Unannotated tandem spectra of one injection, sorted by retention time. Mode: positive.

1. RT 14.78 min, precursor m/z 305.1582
305.1552  100
250.1424  22
241.1336  14
259.1443  12
260.1494  9
229.8728  6
285.1895  6
149.0556  5
246.0414  5
237.1998  5
144.0896  5
107.0686  5
158.1094  5
125.9855  5
183.9939  5
277.1467  5
172.0717  4
227.0960  4
112.9677  4
268.1553  4
195.1153  4
206.9666  4

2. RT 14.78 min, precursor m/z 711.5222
269.2069  100
270.2131  46
465.2913  22
271.2128  13
263.2306  10
276.1602  9
121.1033  9
372.2254  9
664.6577  9
186.1274  9
242.2969  9
274.1166  8
436.8483  8
219.2232  8
310.2081  8
313.2417  8
483.2762  8
359.2199  8
467.3059  8
557.4192  8
709.3913  8
460.0018  7

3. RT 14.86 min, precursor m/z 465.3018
465.2963  100
285.8721  6
370.1775  6
396.1084  6
397.2382  6
443.2360  6
130.1590  6
162.9788  6
168.9115  6
448.7211  5
221.1339  5
281.0268  5
369.3700  5
389.8194  5
410.7592  5
463.1145  5
299.1297  5
434.1234  5
161.1318  5
204.0533  5
316.2206  5
367.2691  5

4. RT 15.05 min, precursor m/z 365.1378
365.1348  100
363.1582  15
240.1982  11
205.1098  11
285.7649  11
267.2569  10
164.0837  10
319.0092  10
252.8693  9
305.1394  9
362.1953  9
250.0792  9
308.2625  9
319.6672  9
191.0694  9
339.1610  9
116.0367  8
158.9642  8
322.1408  8
362.2353  8
204.9047  8
340.1367  7

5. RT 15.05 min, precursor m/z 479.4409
479.4387  100
461.4240  67
421.3580  23
202.0485  20
322.3271  18
321.3254  16
225.1440  14
462.4329  14
329.1235  13
155.9870  11
308.0424  10
421.5150  10
157.1001  10
438.0602  10
223.0593  10
440.3042  10
233.9680  9
233.1164  9
148.0321  9
476.7838  9
118.0089  9
417.2313  9

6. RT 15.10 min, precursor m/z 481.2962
481.2914  100
479.4389  36
321.3268  17
421.3639  9
462.4256  9
461.4191  7
479.2758  7
376.3228  5
299.1371  5
460.3227  4
179.1960  4
251.1253  4
423.1921  4
380.1545  4
416.7843  4
463.4320  4
121.0685  4
419.7476  4
461.4893  4
117.0746  4
422.3600  4
225.1375  4

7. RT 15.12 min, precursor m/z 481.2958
481.2906  100
479.4373  48
461.4270  15
462.4343  13
321.3266  7
479.2839  7
421.3624  5
423.3806  5
422.3490  5
392.1895  5
469.6704  4
275.0933  4
321.1458  4
272.9715  4
315.0615  4
192.9752  4
322.3301  4
451.5132  4
476.5189  4
475.2381  3
86.1055  3
125.0781  3

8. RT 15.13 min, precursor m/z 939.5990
481.2908  100
482.2939  28
484.3058  12
939.6101  10
447.2770  8
238.9014  8
645.4650  7
407.3104  7
432.1485  6
346.8836  6
440.7388  6
481.5896  6
256.1270  6
245.2152  6
274.0610  6
282.8889  6
293.0752  6
438.9148  6
818.9539  6
413.0302  6
441.2822  6
483.2895  6

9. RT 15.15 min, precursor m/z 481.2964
481.2918  100
479.4361  41
461.4243  33
321.3241  19
462.4284  9
422.3578  8
322.3130  6
479.2885  5
460.2157  5
299.1679  5
421.3554  5
474.2230  5
479.3615  5
297.2158  4
386.8235  4
413.1755  4
227.1382  4
302.1774  4
317.6951  4
430.8087  4
122.9326  4
368.1856  4

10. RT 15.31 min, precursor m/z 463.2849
463.2804  100
461.2191  5
370.8442  5
141.9592  5
202.0454  5
303.9163  5
109.0984  5
360.3751  5
78.9612  5
460.3500  4
173.0730  4
366.2362  4
407.1490  4
250.7686  4
330.2481  4
393.2023  4
398.3378  4
429.2068  4
461.2585  4
420.2241  4
267.7219  4
397.2184  4

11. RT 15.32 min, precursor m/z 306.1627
149.0228  100
150.0308  89
104.0118  56
193.2044  53
186.1056  49
188.9894  48
99.1358  47
126.0480  47
159.0793  45
162.8772  44
302.1528  37
181.0227  34
250.9073  34

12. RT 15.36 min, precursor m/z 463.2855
463.2794  100
393.2004  12
442.3029  11
452.7023  10
435.2779  8
237.0346  8
334.2344  8
223.8478  8
260.2429  7
123.1225  7
394.7951  7
138.0690  7
232.1329  7
289.2071  7
461.3225  7
128.8727  6
265.0814  6
278.1719  6
427.0167  6
456.6577  6
318.9737  6
392.7369  6

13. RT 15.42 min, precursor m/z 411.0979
171.0710  100
85.8822  92
329.2538  88
222.1479  85
372.1609  80
183.1125  78
183.0937  77
231.9057  77
321.2173  72
409.2732  72
359.9454  70
409.1869  68
382.4015  67
393.3099  67
246.1512  65
249.1518  60
310.8681  58

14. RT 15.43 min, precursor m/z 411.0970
411.0930  100
151.1479  6
371.1652  5
348.2823  5
147.0650  5
160.1205  5
395.3250  5
99.0052  4
358.7752  4
217.2006  4
232.1357  4
233.1071  4
405.4804  4
372.1681  4
393.6646  4
247.2012  4
288.8381  4
308.7412  4
325.2209  4
409.3370  4
306.2354  4
391.2958  4

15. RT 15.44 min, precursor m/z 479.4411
479.4369  100
461.4245  70
462.4332  33
202.0514  32
421.3601  23
149.0399  17
227.1622  14
322.3272  12
227.1382  11
335.2028  11
201.8674  11
204.1815  11
321.3253  11
338.2853  11
193.1548  10
291.1564  10
177.1661  10
343.2343  10
476.2752  10
135.1193  10
190.0535  10
204.0621  10

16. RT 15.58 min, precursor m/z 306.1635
149.0255  100
291.0704  59
243.9358  44
304.3125  42
183.9779  40
251.0306  38
199.0440  35
212.2370  35
247.8025  35
194.1049  34
200.8564  34
304.0591  32
124.0762  29
253.7911  28
167.0390  27
229.0531  27
266.8633  26

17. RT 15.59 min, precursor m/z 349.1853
349.1842  100
193.7916  7
245.0717  6
306.1066  6
332.3666  6
341.1909  6
292.2375  6
189.9266  5
291.0716  5
141.1543  5
324.1021  5
253.0117  5
292.8843  5
344.0904  5
347.0948  5
226.1764  5
280.7704  5
193.0940  5
247.0730  5
229.1615  4
347.2169  4

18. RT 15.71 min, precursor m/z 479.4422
479.4375  100
461.4255  28
462.4363  21
421.3600  15
463.4317  15
477.4137  12
422.3710  10
413.2811  9
321.3206  9
179.1055  7
313.1743  7
194.0883  6
225.1372  6
395.7885  6
193.7915  6
439.0482  5
284.0249  5
437.0071  5
444.2683  5
226.1496  5
367.6667  5
477.2815  5

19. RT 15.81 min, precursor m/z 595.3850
595.3803  100
509.2696  6
281.0677  4
230.1149  4
539.3281  4
200.1043  4
141.9810  4
146.9470  4
548.1227  4
449.3297  4
543.0553  4
575.6254  3
184.8890  3
526.3631  3
318.2138  3
509.6124  3
540.1650  3
173.0814  3
214.1145  3
593.3711  3
304.9764  3
388.8427  3

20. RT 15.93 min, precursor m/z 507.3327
507.3286  100
227.1684  5
228.1384  5
110.0320  5
170.0935  4
128.8389  4
209.9844  4
345.8318  4
346.8800  4
172.0694  4
248.9821  4
215.0911  4
243.1152  4
424.8398  4
485.1341  4
502.1363  4
304.9136  4
489.4133  4
155.0786  4
200.0985  4
467.1463  4
151.0796  4

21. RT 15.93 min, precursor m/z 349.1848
349.1804  100
347.2171  29
330.7490  11
291.2213  10
333.1947  9
322.1560  8
307.2431  8
264.0973  8
233.1469  8
279.1854  7
128.9519  7
261.1524  7
206.0888  7
334.1400  7

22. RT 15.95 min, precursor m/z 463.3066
463.3020  100
461.2614  10
304.3062  4
283.2142  3
147.1161  3
356.2059  3
394.2148  3
446.2345  3
72.0996  3
81.9300  3
337.1581  3
461.3375  3
443.2335  3
455.5066  3
421.2299  3
221.1288  3
156.0743  3
191.0285  3
326.3030  3
243.1194  3
364.0051  3
215.0856  3

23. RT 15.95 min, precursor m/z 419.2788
419.2744  100
395.1062  24
396.1030  18
377.0943  13
254.9853  9
250.0105  9
227.9945  9
176.0688  7
227.0548  7
154.9624  6
272.9489  6
377.9392  6
249.9827  6
120.0830  6
121.1056  6
300.0217  6
251.2141  6
332.0663  6
124.0388  6
280.0244  5
345.0813  5
234.9925  5

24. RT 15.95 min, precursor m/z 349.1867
349.1823  100
347.2222  38
317.6959  10
125.0427  9
346.8657  9
135.1220  8
307.2610  8
103.9290  7
139.0391  7
311.7429  7
331.2181  7
347.6668  6
113.0633  6
278.1757  6
280.1877  6
194.1184  5

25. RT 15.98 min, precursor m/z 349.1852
349.1815  100
347.1589  13
347.2168  10
145.8948  8
238.2533  7
150.0956  6
180.0955  6
277.0981  5

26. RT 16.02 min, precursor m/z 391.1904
391.1879  100
389.0121  12
300.8853  7
329.2612  7
259.1431  7
107.0833  7
171.0685  7
301.2480  7
284.1090  6
306.6680  6
216.2576  6
154.0766  6
312.2103  6
355.1360  6
161.1273  6
173.0997  6
360.0589  6
274.0053  5
279.1058  5
333.1405  5
237.0748  5
319.9987  5

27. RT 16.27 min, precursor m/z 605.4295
605.4230  100
303.1615  8
416.5088  8
362.9161  8
260.1599  7
545.3355  7
468.8865  7
373.2526  7
534.5367  7
472.8858  6
541.2531  6
541.2947  6
89.9314  6
337.1378  6
464.7068  6
294.1739  6
603.8753  6
456.1355  6
399.2026  5
173.0745  4

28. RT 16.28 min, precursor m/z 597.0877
597.0841  100
226.9478  9
250.2590  8
594.0599  8
295.0962  7
342.2144  7
572.8641  7
594.2443  7
311.0017  7
292.2244  7
309.1757  7
594.3074  7
378.1325  7
269.1870  7
522.2708  7
391.2760  6
429.3319  6
515.0230  6
273.1100  6
526.4546  6
594.5597  6
595.3802  6

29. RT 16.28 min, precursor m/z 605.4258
605.4202  100
294.9424  9
466.0977  7
365.4494  7
467.4092  7
499.2953  7
558.2529  7
467.3231  7
158.0898  6
330.0816  6
173.0788  6
292.2720  6
347.6555  6
468.7871  6
537.1165  6
570.3896  6
469.3260  6
598.7797  6
468.3175  6
526.6328  6
603.4060  6
541.2678  5

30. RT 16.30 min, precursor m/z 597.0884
597.0811  100
595.3909  12
351.2045  9
324.8732  8
148.1025  7
193.0831  7
594.2595  7
122.8533  7
173.0760  7
433.7264  7
531.2371  7
506.5793  7
580.3287  7
594.7921  7
226.9511  6
306.8979  6
538.1636  6
207.0958  6
496.2548  6
133.0820  6
313.3258  6
391.1772  6

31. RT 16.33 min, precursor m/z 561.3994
561.3964  100
559.3715  11
347.2912  7
161.0941  7
302.1323  7
338.0950  7
273.1521  6
517.0474  6
519.0542  6
290.8950  6
446.6665  6
559.2950  6
265.0228  5
289.9181  5
492.3070  4
491.3012  4

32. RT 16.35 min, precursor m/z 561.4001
561.3954  100
559.1456  6
526.3212  5
559.3817  5
559.4301  5
315.1708  4
333.2489  4
200.0955  4
362.9240  4
99.9859  4
174.0933  4
334.1433  4
239.1936  4
220.9478  4
413.2889  4
418.9852  3
441.0018  3
261.1393  3
523.3756  3
552.1692  3
301.3580  3
326.9101  3

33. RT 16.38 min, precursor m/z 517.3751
517.3677  100
455.3138  10
153.0504  8
501.2537  8
465.2855  7
227.2015  7
382.3392  7
174.0803  7
239.0369  7
324.1418  7
342.2361  7
338.2858  7
404.7759  7
166.0657  6
239.1630  6
447.2436  6
515.3593  6
410.2199  6
104.1055  6
399.1415  6
515.3071  6
195.0017  6

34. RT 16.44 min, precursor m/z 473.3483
473.3455  100
446.9743  8
268.9583  7
401.2359  6
433.3051  6
227.9852  6
352.3021  6
455.3787  5
471.2334  5
471.3313  5
119.0861  5
413.0143  5
134.9993  5
273.2184  5
310.0616  5
342.1442  5
143.0835  5
148.0444  5
387.8738  5
471.3803  5
417.0813  5
470.3956  5

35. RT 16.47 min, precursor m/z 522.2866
337.2738  100
338.2775  27
184.0720  14
195.0013  14
339.2715  13
147.1185  10
153.1269  7
451.3205  7
155.0094  7
346.1505  7
173.0186  7
62.9271  6
104.1083  6
263.2406  6
337.3723  6
98.9796  6
286.8734  6
374.2259  6
191.1770  6
109.1041  5
261.1366  5
299.9471  5

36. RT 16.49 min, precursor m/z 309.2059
309.2027  100
149.0245  5
307.1605  5
232.1540  4
306.1693  4
74.0954  3
184.1723  3
240.7537  3
198.1828  3
216.2337  3
304.9724  3
279.1951  3
137.1280  3
265.9666  2
295.8551  2
307.2172  2
68.0036  2
265.8627  2
268.0643  2
269.2877  2
158.9641  2
289.2476  2

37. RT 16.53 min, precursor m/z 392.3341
392.3298  100
174.1248  15
172.1099  15
173.1125  14
267.1721  12
238.1604  10
118.9534  10
376.1256  10
161.1261  9
389.2777  9
123.1180  9
159.1222  9
109.0985  8
226.1561  8
107.0851  8
329.3436  8
158.0955  8
185.1242  8
364.1029  8
252.1765  8
320.1298  8
200.2475  8

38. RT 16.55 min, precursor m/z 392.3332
392.3286  100
172.1137  21
173.1131  19
322.1403  11
69.8993  9
116.9757  9
142.0868  8
368.1173  8
71.9897  8
158.0956  8
390.3354  8
149.0239  7
107.0848  7
156.0965  7
195.1213  7
268.2048  7
340.1554  7
235.1479  7
250.1676  7
253.1734  7
152.1555  7
251.1602  7

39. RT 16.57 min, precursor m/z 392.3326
392.3302  100
172.1087  19
252.1749  12
157.0952  11
276.0218  7
159.0997  7
198.1325  7
283.0028  7
209.1246  6
300.8678  6
290.1761  6
173.1176  6
252.1136  6
366.1837  6
390.2536  6
354.2135  6
212.9597  6
213.1441  6
233.1530  6
363.3100  6
135.1192  5
155.0910  5

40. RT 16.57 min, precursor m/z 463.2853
463.2805  100
461.3312  8
164.0787  8
449.3125  8
311.1242  8
431.2595  7
289.2241  7
348.3346  7
393.2071  6
326.9715  6
409.3737  6
363.2076  6
436.2045  6
193.1633  6
424.1673  6
427.3912  6
460.1905  6
396.3668  5
461.3782  5
460.7701  5

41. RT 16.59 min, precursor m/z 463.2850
463.2813  100
161.1297  8
101.9017  8
226.9448  6
326.2738  6
460.2838  6
333.0277  6
185.1245  6
389.6907  5
301.2097  5
280.0674  5
114.9993  5
397.2301  5
263.0568  5
371.2285  5
342.2214  5
147.0362  5
461.2929  5
284.1458  5
297.1544  5
298.2842  5
319.2619  5

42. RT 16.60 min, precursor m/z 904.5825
463.2833  100
464.2889  35
282.1458  17
465.2857  14
226.9557  10
321.8668  9
380.3376  9
468.2655  9
613.2179  8
525.8653  8
298.1296  8
330.2440  8
316.1471  7
461.2843  7
503.3502  7
283.1469  7
480.1888  7
163.0682  7
770.8384  7
507.8793  7
183.0559  6
327.8972  6

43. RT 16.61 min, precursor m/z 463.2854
463.2816  100
184.1238  8
407.2823  8
146.0339  6
197.8412  6
230.0483  6
394.1983  6
105.0763  6
443.3123  6
395.0562  5
173.1336  5
427.2553  5
211.9182  5
305.8631  5
461.3283  5
344.2604  5
460.2801  5
393.2030  5

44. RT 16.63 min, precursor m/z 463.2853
463.2814  100
444.3203  13
441.1358  10
329.3402  10
431.8175  9
349.1002  9
415.8421  9
281.0540  9
460.7737  9
337.1408  8
386.2328  8
226.9434  8
330.2475  8
446.2169  8
461.2798  8
158.9642  8
309.9211  8
375.1654  8
140.0663  8
322.1309  8
320.6822  7
460.3014  7

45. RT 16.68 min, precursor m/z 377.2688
377.2643  100
105.0702  12
375.1963  9
346.9985  6
253.1955  6
314.1471  6
149.1360  6
226.9404  5
239.1014  5
332.1781  5
310.2093  5
189.1676  5
240.9608  5
329.0947  5
264.9291  5
162.0531  5
154.0591  4
370.7606  4
212.0023  4
295.3010  4
145.1118  4
155.9498  4

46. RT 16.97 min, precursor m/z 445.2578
377.2645  100
443.3342  36
378.2690  33
377.2141  11
442.3045  8
347.9375  7
329.2213  6
310.8928  6
172.1530  6
229.1618  6
399.2465  6
187.1148  5
235.0076  5
115.0015  5
346.1985  5
400.3076  5
406.0544  5
380.2878  5
403.1439  5
109.1029  5
374.8382  5
378.7363  5

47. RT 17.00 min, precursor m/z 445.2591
377.2640  100
378.2702  17
443.3293  11
377.2036  9
354.3371  8
235.2455  8
196.9716  8
299.1518  7
147.1158  7
379.2745  7
268.8700  6
263.0922  6
378.3178  6
215.1816  6
173.0760  6
299.1957  6
279.2053  6
285.9737  6
213.1543  5
273.9359  5
333.2019  5
378.2056  5

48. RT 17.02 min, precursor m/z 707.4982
707.4912  100
260.9238  14
705.4858  13
355.2875  11
388.2417  11
246.1415  10
409.9655  10
608.2689  10
101.9759  9
432.9718  9
436.9443  9
349.1147  9
160.9527  9
229.7644  9
402.2086  9
299.1541  9
499.6635  9
211.1422  8
451.3121  8
705.9397  8
273.9718  8
375.2076  8

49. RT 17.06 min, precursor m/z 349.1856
349.1828  100
203.0036  9
231.8000  9
107.0876  8
196.8771  8
216.9315  8
147.1234  7
184.1917  7
314.2079  7
347.1714  7
172.1324  7
303.2968  7
111.0450  6
335.2951  6

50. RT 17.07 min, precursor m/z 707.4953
707.4899  100
576.1087  11
703.4694  10
364.1345  9
413.9054  9
387.9137  9
185.1600  8
369.0618  8
703.8706  8
140.0361  7
705.4609  7
705.9209  7
158.9621  7
705.2072  7
613.5148  7
530.3257  7
649.0566  7
266.9681  6
500.9517  6
402.8769  6
227.0249  6
263.2188  6

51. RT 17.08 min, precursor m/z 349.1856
349.1826  100
202.2104  10
164.0791  8
247.1457  8
303.0058  8
325.7965  8
335.2957  8
318.1575  7
148.1222  7
173.1209  6
347.2256  6
182.1070  6
151.0775  5
336.9845  5
179.0686  5
261.2527  5
100.9118  5
161.1300  5

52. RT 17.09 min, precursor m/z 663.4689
663.4651  100
608.2534  12
362.9186  8
205.0648  8
661.5545  8
313.2032  7
602.5168  7
660.4953  7
367.0953  6
450.8548  6
311.2584  6
457.2800  6
312.2494  6
661.4387  6
158.9545  6
627.2565  6
183.9676  5
287.9197  5
383.1694  5
645.6537  5
373.1909  5
562.9471  5

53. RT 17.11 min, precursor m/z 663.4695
663.4649  100
608.2576  11
391.1146  6
203.1027  5
254.1182  5
158.9644  5
185.9786  5
296.1844  5
606.2573  5
174.0989  5
265.9574  5
564.8464  5
187.1068  5
308.7769  5
311.2517  5
311.2857  5
355.2035  5
374.3040  5
237.1456  4
612.4005  4
373.1640  4
479.8534  4

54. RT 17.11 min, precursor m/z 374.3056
374.3032  100
269.1124  18
298.7625  11
295.1680  10
304.8359  10
140.0524  9
107.0586  9
227.2827  9
133.0110  9
268.7333  9
275.1432  9
159.0748  9
357.0477  9
156.0693  8
233.0681  8
305.1607  8
132.9904  8
355.0685  8
111.1120  8
266.9959  8
246.2919  8
232.0695  7

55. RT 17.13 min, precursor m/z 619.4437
619.4385  100
579.2942  10
238.9322  8
270.9726  7
348.9775  7
551.2673  7
616.4403  7
336.0746  7
173.0850  6
472.8937  6
617.4222  6
158.0671  6
263.2505  6
548.2341  6
597.3139  6
617.7802  6
337.2834  6
467.3011  6
617.1274  6
205.0586  6
233.1681  6
520.5613  6

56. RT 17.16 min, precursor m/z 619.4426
619.4388  100
579.2949  10
527.8661  5
484.3322  4
390.1308  4
508.5298  4
254.9372  4
475.3423  4
580.3073  4
339.2675  4
410.4496  4
311.2893  3
323.1428  3
357.2655  3
372.1838  3
158.9692  3
271.1692  3
549.3018  3
173.0681  3
340.2030  3
400.2278  3
506.9511  3

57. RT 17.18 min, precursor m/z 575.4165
575.4108  100
462.2375  7
173.0784  7
294.2039  7
540.7517  6
139.0435  6
394.2019  6
560.5301  6
473.1617  6
529.2155  6
558.2371  6
300.1671  5
511.8020  5
131.0736  5
147.1109  5
200.9438  5
242.8458  5
422.1484  5
431.1516  5
420.1429  5
383.2967  5
573.3563  5

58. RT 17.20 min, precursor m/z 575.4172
575.4108  100
278.1847  4
326.3989  4
559.6769  4
250.1827  3
371.1495  3
312.1882  3
338.7977  3
271.7097  3
439.1558  3
250.0819  3
337.0232  3
482.7643  3
128.9561  3
235.0619  3
462.2926  3
541.8115  3
436.2493  3
520.3786  3
156.1832  3
470.3210  3
226.9507  2

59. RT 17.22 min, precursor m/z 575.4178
575.4121  100
396.1330  2
349.9002  2
342.7075  2
425.0408  2
524.2004  2
300.1570  2
573.3447  2
369.6538  2
557.5376  2
177.1106  2
147.1279  2
158.9667  2
442.3029  2
123.0386  2
295.0890  2
414.9417  2
206.1459  2
443.9160  1
503.1223  1
528.7444  1
373.2789  1

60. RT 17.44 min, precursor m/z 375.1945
375.1925  100
195.1194  29
332.3159  9
78.0461  9
227.2313  9
365.0608  9
183.8511  8
355.2185  8
133.0889  8
306.1694  8
151.0819  7
260.1144  7
269.1082  7
252.0123  7
252.2430  7
255.0955  7
373.1673  7
354.1984  6
373.2657  6
305.1548  5

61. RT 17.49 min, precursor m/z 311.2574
311.2556  100
309.2019  10
309.1325  5
288.1733  5
126.0576  5
291.7217  5
261.2562  4
167.1014  4
221.1203  4
247.7909  4
297.2856  4
279.0499  3
296.3495  3
241.0049  3
300.1752  3

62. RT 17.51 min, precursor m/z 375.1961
375.1935  100
182.0992  4
349.1685  4
185.1332  4
242.2487  4
355.0994  4
108.0517  3
231.9792  3
245.8773  3
255.0997  3
274.1016  3
173.0583  3
305.1579  3
356.1766  3
311.1148  3
164.1558  3
345.1449  3
355.9363  3
362.7538  3
238.7577  3
208.0859  3
162.0269  3

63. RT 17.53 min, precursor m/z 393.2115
393.2084  100
260.7284  11
157.0979  10
171.1154  9
391.2752  8
251.0721  8
122.9528  8
391.1659  7
375.2004  7
182.9538  7
253.1895  7

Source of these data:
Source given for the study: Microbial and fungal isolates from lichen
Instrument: maXis
Material: agar culture extract
Study: Lichen isolates
